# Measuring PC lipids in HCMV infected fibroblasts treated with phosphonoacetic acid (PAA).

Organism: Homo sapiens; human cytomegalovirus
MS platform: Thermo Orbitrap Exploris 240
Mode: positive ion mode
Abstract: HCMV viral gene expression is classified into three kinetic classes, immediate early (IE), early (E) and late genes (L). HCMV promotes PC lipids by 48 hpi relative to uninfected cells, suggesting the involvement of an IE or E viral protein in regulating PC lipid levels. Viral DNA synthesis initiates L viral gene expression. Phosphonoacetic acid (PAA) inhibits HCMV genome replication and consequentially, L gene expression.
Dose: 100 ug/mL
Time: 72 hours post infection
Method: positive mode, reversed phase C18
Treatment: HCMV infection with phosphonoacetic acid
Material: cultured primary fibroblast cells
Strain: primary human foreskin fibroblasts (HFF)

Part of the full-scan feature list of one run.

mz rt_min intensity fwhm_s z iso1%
560.8713 11.98 1.1e5 12 - -
930.8481 12.00 8.6e5 9 1 69
878.8178 12.00 4.6e5 7 - -
753.5683 12.00 8.5e4 7 - -
1008.8950 12.02 3.5e5 7 1 69
515.8910 12.02 9.9e4 54 - -
966.8476 12.03 4.4e5 8 1 62
980.8641 12.03 2.0e5 11 1 91
929.7565 12.03 1.6e5 6 - -
948.8038 12.03 1.2e5 5 - -
772.6967 12.05 6.0e5 5 - -
1646.4465 12.05 3.4e5 5 1 145
654.3137 12.05 1.3e5 15 - -
1673.4577 12.05 1.2e5 4 - -
725.6982 12.05 1.1e5 10 - -
800.7280 12.06 7.7e5 5 1 47
659.5736 12.06 6.0e5 6 1 47
654.6182 12.06 5.1e5 5 1 54
721.5889 12.06 4.9e5 5 1 62
786.7117 12.06 4.6e5 6 - -
738.7121 12.06 4.4e5 5 1 59
696.6654 12.06 3.0e5 7 1 56
994.8794 12.06 2.4e5 9 1 81
1674.4583 12.06 2.0e5 5 1 121
702.8633 12.06 1.2e5 64 - -
562.4016 12.06 1.2e5 11 - -
732.5528 12.06 1.0e5 13 - -
306.2904 12.06 9.8e4 6 - -
311.2344 12.06 9.4e4 11 - -
439.4620 12.06 9.2e4 17 - -
685.4353 12.06 8.9e4 7 - -
283.2630 12.06 8.6e4 11 - -
394.3464 12.06 6.4e4 10 - -
742.6496 12.08 8.3e5 6 1 54
971.8824 12.08 3.0e5 12 - -
518.3836 12.08 8.8e4 19 - -
946.8780 12.10 6.8e5 8 - -
784.6965 12.10 3.3e5 5 1 56
867.7413 12.10 2.1e5 6 - -
826.7436 12.10 1.9e5 5 1 73
